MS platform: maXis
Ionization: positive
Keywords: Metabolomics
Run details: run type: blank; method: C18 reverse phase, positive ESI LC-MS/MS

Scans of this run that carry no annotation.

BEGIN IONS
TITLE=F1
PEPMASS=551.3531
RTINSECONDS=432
128.0430 6
155.0680 6
165.0644 6
171.0696 8
194.9317 8
241.2766 7
242.2503 7
301.1367 10
337.2890 8
339.2220 25
345.2370 15
346.2340 8
414.1634 6
436.3647 7
456.5552 7
525.7433 6
549.3730 6
551.3573 100
END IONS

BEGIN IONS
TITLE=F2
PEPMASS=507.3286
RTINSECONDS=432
90.9765 10
198.9574 9
204.1390 9
233.0992 9
233.9346 11
277.2098 8
302.8975 11
322.2077 13
359.8672 9
381.1832 14
400.6535 8
421.2203 10
422.8256 11
459.1883 11
469.6586 11
482.0261 9
505.3486 12
507.3301 100
END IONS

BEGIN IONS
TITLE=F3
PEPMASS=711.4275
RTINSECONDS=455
90.9783 13
93.9219 9
139.0729 12
193.0763 9
207.9024 11
319.1956 10
386.9449 11
391.1168 9
424.3349 12
424.9617 10
511.7703 11
514.2742 12
539.3126 10
544.2869 11
550.7437 10
577.7189 9
596.7955 11
711.4302 100
END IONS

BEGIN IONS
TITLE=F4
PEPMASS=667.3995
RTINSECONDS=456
121.0660 7
158.9638 8
183.0691 9
225.1761 7
246.0646 7
293.0796 7
311.2122 7
325.2119 9
344.2355 7
354.1352 8
406.8768 8
474.5089 10
509.8475 7
609.3814 7
610.9774 7
615.4078 9
626.7580 12
667.4037 100
END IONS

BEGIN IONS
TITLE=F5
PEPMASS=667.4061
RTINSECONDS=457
144.0755 11
201.0715 12
203.1827 11
343.2168 11
359.2562 10
368.4441 10
461.2050 13
463.6803 13
479.0362 11
487.0448 10
509.7890 12
522.4661 10
595.2522 10
604.4886 10
631.3799 10
664.4723 11
665.5580 13
667.4029 100
END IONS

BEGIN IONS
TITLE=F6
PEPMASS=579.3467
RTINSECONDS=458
129.1050 12
135.0790 13
143.1154 11
158.9688 11
199.0554 13
204.1416 11
298.9934 12
301.1801 15
315.1912 13
335.9428 12
337.2193 12
358.2396 13
401.8518 13
428.8926 11
489.8303 12
528.2940 12
536.7826 11
579.3523 100
END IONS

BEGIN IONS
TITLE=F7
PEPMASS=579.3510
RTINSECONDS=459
85.8901 8
129.1068 17
144.1470 8
155.0396 9
212.0938 8
215.0892 8
242.1448 10
242.1943 11
243.1140 9
271.0807 8
310.1398 8
350.8579 8
366.8126 9
446.3246 9
452.8793 10
495.2701 8
528.3486 9
579.3477 100
END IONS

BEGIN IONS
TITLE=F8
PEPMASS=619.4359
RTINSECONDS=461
125.9884 15
148.0033 13
290.9315 10
331.9472 13
349.9574 13
368.9364 12
393.9734 13
395.0344 10
413.9738 13
415.9796 12
457.1028 12
475.9864 20
477.9915 11
540.0057 62
540.0929 11
558.0211 35
602.0275 13
619.4366 100
END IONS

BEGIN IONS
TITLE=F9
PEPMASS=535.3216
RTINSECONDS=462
81.0700 7
123.0911 8
164.9315 8
184.0899 8
236.9941 8
267.0892 9
267.1607 18
285.1744 37
286.1789 9
302.7520 8
303.1866 22
321.1965 12
362.8032 10
411.8442 11
471.3012 7
532.3898 19
533.3820 10
535.3236 100
END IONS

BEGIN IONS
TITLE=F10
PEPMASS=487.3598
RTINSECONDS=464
96.0785 7
112.0828 6
126.0555 6
139.0378 7
158.9592 6
169.0495 5
185.1813 5
215.0516 5
225.1016 7
270.9240 5
284.9016 6
293.2500 5
345.2322 6
379.1908 6
427.3135 5
441.8401 6
442.8126 6
487.3598 100
END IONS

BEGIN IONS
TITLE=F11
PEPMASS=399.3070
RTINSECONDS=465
120.0489 10
133.1040 11
133.9724 13
149.0088 9
160.9981 9
188.0845 10
221.1522 12
221.1877 9
281.2359 9
296.2945 12
304.1790 13
339.1755 12
351.9204 11
379.0360 9
379.6671 10
382.3252 9
387.2542 9
399.3089 100
END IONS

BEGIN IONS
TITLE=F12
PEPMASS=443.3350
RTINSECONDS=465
177.0910 12
194.1941 11
200.9335 10
248.9358 9
255.1341 10
267.0961 10
267.1286 9
280.1235 10
305.2548 12
312.9016 9
327.2300 9
335.8557 9
345.1880 9
352.9878 10
383.1769 9
401.2666 9
413.8358 9
443.3326 100
END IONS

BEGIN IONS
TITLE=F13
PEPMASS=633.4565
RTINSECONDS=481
138.9044 14
221.2233 13
226.9584 20
270.9340 15
300.8915 24
300.9668 12
301.1432 34
305.2500 11
322.8684 14
346.2453 11
353.8775 13
360.8623 11
363.1900 11
365.2273 12
369.3687 15
385.2463 12
520.7779 12
633.4504 100
END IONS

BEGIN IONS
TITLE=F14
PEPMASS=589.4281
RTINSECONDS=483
166.9189 10
234.9026 12
277.9785 11
305.2412 10
317.2474 10
320.6612 10
321.2061 11
323.1293 12
323.2473 12
327.2303 9
341.2513 10
355.2140 12
359.2042 10
426.2175 15
501.9386 10
511.2858 10
587.3546 13
589.4300 100
END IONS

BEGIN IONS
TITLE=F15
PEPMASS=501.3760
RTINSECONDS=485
90.9797 12
100.0770 4
120.0839 5
157.1072 5
158.9627 11
219.1349 4
273.1473 5
306.8932 6
318.8908 5
322.8578 5
323.8623 5
341.2182 7
366.1246 5
367.1905 6
417.2484 6
441.1080 4
475.6883 4
501.3776 100
END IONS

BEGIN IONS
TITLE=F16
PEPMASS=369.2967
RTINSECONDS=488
97.1081 11
101.0736 14
115.0550 11
145.0171 9
174.0432 11
179.0139 9
180.9796 9
193.9535 12
197.0968 8
240.9336 12
271.1724 9
311.1279 12
324.2516 8
324.3253 14
327.2299 39
345.2761 9
354.1349 11
369.2969 100
END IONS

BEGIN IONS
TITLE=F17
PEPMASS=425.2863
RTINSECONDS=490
95.0852 10
112.0405 11
128.8471 7
177.0007 7
247.0662 7
272.2076 7
281.1686 9
282.7174 7
294.2544 9
318.9039 9
325.1396 7
331.2186 7
335.1812 7
337.1922 8
342.8412 7
343.8462 8
378.2692 9
425.2845 100
END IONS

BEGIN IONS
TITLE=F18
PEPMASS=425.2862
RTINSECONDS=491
90.9762 11
222.9111 14
233.0797 11
233.1168 10
237.2017 11
252.1983 10
255.0580 10
295.2440 13
296.0986 10
301.1830 10
313.2067 12
324.8635 10
339.2148 9
343.2238 9
361.2780 10
362.8405 10
363.3289 9
425.2860 100
END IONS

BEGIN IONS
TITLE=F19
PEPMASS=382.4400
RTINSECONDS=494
129.0466 4
141.0891 4
165.9770 4
178.1291 4
196.1739 5
212.2400 5
214.2526 37
215.2519 4
242.2775 4
307.8680 4
321.2513 4
330.8786 4
341.2538 4
351.7928 5
357.2238 4
361.2441 4
365.1996 4
382.4382 100
END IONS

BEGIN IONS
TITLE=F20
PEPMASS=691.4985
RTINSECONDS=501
162.9992 9
240.9175 7
322.8605 7
323.2214 9
333.2771 8
413.2651 9
415.1950 8
438.8634 7
460.7822 8
463.2092 11
503.9792 11
522.8475 10
531.6666 8
617.3864 10
621.2948 8
630.7902 8
688.5234 9
691.4926 100
END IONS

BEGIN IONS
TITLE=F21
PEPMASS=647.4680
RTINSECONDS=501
138.9087 6
158.9662 7
188.0979 8
252.0408 6
255.0702 8
278.9030 6
330.2391 6
371.2194 6
373.2269 6
389.2984 7
390.8453 6
398.8683 5
410.7671 8
514.5801 6
608.8754 7
612.9094 6
630.4956 6
647.4700 100
END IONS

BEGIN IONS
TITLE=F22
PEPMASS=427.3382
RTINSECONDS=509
110.1089 6
113.1312 7
153.0027 5
157.0621 6
191.0129 5
191.1421 5
218.9256 6
222.9057 6
258.1785 5
294.9426 7
313.2144 5
320.1378 5
321.3195 5
387.2500 5
424.3022 5
425.2323 6
425.2784 6
427.3377 100
END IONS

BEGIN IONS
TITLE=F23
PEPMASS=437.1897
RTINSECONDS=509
116.9886 42
140.0710 48
148.0323 44
185.1136 46
191.1063 51
214.1807 43
221.1461 57
251.1045 43
255.0607 100
263.1243 47
300.0841 49
301.1388 42
351.2417 46
355.2625 50
358.2998 54
373.2448 43
375.1868 49
379.2912 44
END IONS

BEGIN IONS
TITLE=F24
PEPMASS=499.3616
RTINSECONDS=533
158.9668 16
162.0949 11
181.0898 9
184.8922 14
200.9254 8
226.9538 8
227.0389 8
242.8527 11
252.9102 9
278.8976 9
301.1464 8
321.8693 11
373.2418 9
379.8033 9
436.2326 9
453.3503 10
497.2998 10
499.3618 100
END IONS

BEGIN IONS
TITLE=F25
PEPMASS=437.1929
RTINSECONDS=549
82.9460 23
110.9807 28
133.1179 23
164.9292 23
175.0021 21
184.8873 39
185.8909 30
214.2518 30
223.0901 19
223.8062 18
242.2866 35
270.3178 31
296.1510 18
327.1656 20
349.1776 22
353.2421 21
435.3229 20
437.1929 100
END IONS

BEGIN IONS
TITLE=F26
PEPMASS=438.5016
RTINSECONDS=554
109.9026 6
111.0791 6
133.0719 6
135.0445 6
149.0237 6
151.0322 6
171.1106 6
178.9982 6
180.1491 6
184.8887 6
185.0164 8
187.2324 6
242.2831 6
255.0547 6
270.3163 10
312.1987 6
327.2336 6
438.5028 100
END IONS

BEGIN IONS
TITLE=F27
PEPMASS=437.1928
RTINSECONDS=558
95.0835 21
130.9705 19
157.0847 20
164.9189 22
184.8880 37
202.8686 24
216.9216 19
242.2814 19
270.3236 19
321.2428 20
323.3043 20
327.2338 19
346.2786 21
354.3040 19
360.2409 21
363.0725 23
395.1379 19
437.1924 100
END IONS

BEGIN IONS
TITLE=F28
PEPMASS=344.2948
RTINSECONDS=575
123.1177 12
147.0112 16
147.0449 10
164.0877 15
184.8920 14
195.0761 15
206.0893 10
269.1209 11
282.1933 10
283.2816 9
284.2713 10
297.3034 9
328.2707 11
328.7026 10
329.2702 18
330.2759 9
342.2617 10
344.2959 100
END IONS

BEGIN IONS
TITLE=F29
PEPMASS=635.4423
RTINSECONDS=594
150.0296 11
162.9065 12
179.0725 10
184.0305 11
231.0970 9
276.3264 11
284.8137 15
288.1485 11
294.9542 11
305.2023 10
315.1876 10
345.2195 10
364.2546 13
373.2208 9
389.2553 13
475.8303 10
633.4553 22
635.4490 100
END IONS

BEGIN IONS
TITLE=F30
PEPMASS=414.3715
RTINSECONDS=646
107.0908 10
117.0705 8
124.1124 9
190.9026 8
191.0490 7
200.1258 8
233.1389 7
247.0077 8
257.1005 8
276.0991 7
284.1675 7
299.1966 7
327.2267 7
345.2363 15
371.2356 13
387.2389 7
399.3458 8
414.3729 100
END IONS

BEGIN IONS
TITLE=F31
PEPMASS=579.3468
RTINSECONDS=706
107.9684 15
111.0431 17
155.0336 14
177.0101 14
206.9941 21
207.0628 15
234.1041 16
255.1014 14
260.8807 14
295.0388 16
327.2304 13
329.1159 15
348.3666 14
373.2371 14
413.1511 16
481.0515 14
493.2402 27
579.3472 100
END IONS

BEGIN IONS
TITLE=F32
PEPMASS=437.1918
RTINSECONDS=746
66.9704 18
90.9793 17
111.0434 17
132.9938 15
155.0431 19
162.9842 19
179.0460 15
212.1606 16
226.9545 15
245.0708 15
303.1257 15
325.2123 17
327.2293 24
350.3333 15
373.2333 15
434.2698 16
435.3253 18
437.1928 100
END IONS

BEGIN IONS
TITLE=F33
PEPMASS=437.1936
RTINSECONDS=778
86.0599 16
122.9635 10
153.1114 12
158.9692 9
184.8909 24
226.9491 11
230.9950 10
237.0314 12
237.0620 11
255.0574 23
268.1275 10
297.1477 12
325.2736 10
362.2325 10
365.1859 10
395.2608 12
399.3343 11
437.1922 100
END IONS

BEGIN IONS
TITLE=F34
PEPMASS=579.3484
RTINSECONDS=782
125.0243 11
207.0327 11
221.0341 10
251.0040 10
255.0586 11
257.0047 10
273.0899 10
306.0474 10
328.2162 10
329.2321 10
345.1586 11
373.2373 18
374.0061 10
409.0817 10
409.2546 11
441.2957 11
443.1434 17
579.3482 100
END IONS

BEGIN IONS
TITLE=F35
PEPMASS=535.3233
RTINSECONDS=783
90.9748 15
162.9973 12
169.0111 13
172.0327 13
211.0940 11
233.1361 12
234.9822 11
290.0457 11
294.1363 12
299.1248 13
301.2132 17
353.2350 16
359.0199 14
443.8138 12
481.2635 12
491.2450 12
532.4067 13
535.3282 100
END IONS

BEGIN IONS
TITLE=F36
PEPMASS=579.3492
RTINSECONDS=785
119.0987 7
175.0016 7
175.0394 8
199.0551 8
205.0086 9
213.0095 7
227.0680 7
243.0890 6
275.0356 8
278.1945 12
327.2223 18
343.1072 7
343.2198 17
373.2174 9
399.1182 12
445.1301 10
445.1603 8
579.3465 100
END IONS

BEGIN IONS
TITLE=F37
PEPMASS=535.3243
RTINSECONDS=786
135.0031 9
136.0026 11
139.0332 8
155.0358 9
158.9639 8
163.0025 9
167.9683 11
169.0211 10
234.0794 11
265.1339 8
269.0491 10
285.0259 11
296.0995 11
338.9779 8
355.2475 9
419.2599 9
443.1601 8
535.3239 100
END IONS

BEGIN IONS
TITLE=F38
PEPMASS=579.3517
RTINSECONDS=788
104.9951 12
148.1859 15
190.1252 12
255.0620 20
278.1923 15
279.0096 12
284.8600 12
309.1593 15
343.2321 12
344.2675 11
373.2437 18
374.1238 13
423.1310 12
433.1470 12
445.1530 12
488.8182 15
493.2455 14
579.3553 100
END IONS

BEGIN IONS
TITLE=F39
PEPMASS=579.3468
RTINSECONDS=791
123.0425 14
139.0400 14
140.0381 13
174.9912 13
182.9695 16
188.0407 16
198.9936 12
216.0554 13
227.0293 14
276.1546 12
278.2398 16
312.3069 12
342.1913 13
373.2271 12
447.1945 12
515.0720 13
577.3139 22
579.3493 100
END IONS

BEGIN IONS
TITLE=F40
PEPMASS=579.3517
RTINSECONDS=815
119.0995 9
199.0537 8
219.0622 9
220.9967 8
233.1459 8
279.0114 8
283.0906 8
291.0598 8
307.1139 8
316.1962 8
341.2183 9
369.1831 8
373.2268 17
420.3134 8
442.8065 8
443.1580 9
493.2534 8
579.3538 100
END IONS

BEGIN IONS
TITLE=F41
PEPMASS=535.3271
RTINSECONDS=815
126.0360 10
137.1323 9
146.0613 12
184.8929 9
193.0084 9
201.0670 11
202.9856 9
218.9328 8
230.9806 8
233.0837 11
235.0561 9
266.9870 9
301.0508 10
324.9091 8
325.2132 9
327.2173 9
487.3197 11
535.3269 100
END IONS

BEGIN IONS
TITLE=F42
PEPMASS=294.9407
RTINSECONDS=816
74.9383 13
106.0789 14
114.9550 10
115.0552 13
115.9645 100
116.9716 11
117.9594 91
118.9622 11
119.9544 11
133.0955 12
133.9757 36
143.9636 15
158.9654 13
175.0258 12
211.9505 12
213.9426 10
229.9595 17
265.1959 12
END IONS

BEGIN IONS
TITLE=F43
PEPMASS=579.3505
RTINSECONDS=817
90.9766 13
165.0109 15
175.0363 11
190.0720 11
205.0462 11
205.0690 12
271.1566 10
278.1916 13
305.2169 11
315.1566 13
319.2353 11
327.2359 31
346.1641 11
351.1567 15
361.1661 10
373.2531 11
373.3453 12
579.3489 100
END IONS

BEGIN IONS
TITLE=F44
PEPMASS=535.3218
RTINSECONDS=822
90.9757 13
132.1043 7
146.9106 7
184.8920 9
184.9876 7
231.0974 8
273.0598 9
294.9732 7
301.2158 11
309.2078 8
314.1071 9
328.1422 10
359.1341 8
373.2316 7
413.0537 8
529.2664 8
533.3079 11
535.3260 100
END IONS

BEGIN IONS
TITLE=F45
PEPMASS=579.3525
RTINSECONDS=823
118.9805 9
132.9926 9
205.0476 8
232.9098 8
247.1812 9
278.1892 17
279.1929 8
287.1176 9
312.1168 11
327.2276 12
398.1139 8
401.1382 8
443.1698 11
496.7798 8
535.2529 9
557.8481 10
577.3463 11
579.3521 100
END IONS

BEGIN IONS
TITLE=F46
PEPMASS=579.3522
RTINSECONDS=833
111.0463 11
121.1019 9
158.9617 15
278.1890 16
279.2079 13
317.2122 11
343.2264 11
345.2075 11
352.9828 11
373.2374 13
374.2276 10
375.2282 11
411.1657 10
437.1530 12
444.1637 11
493.2675 10
539.2151 10
579.3563 100
END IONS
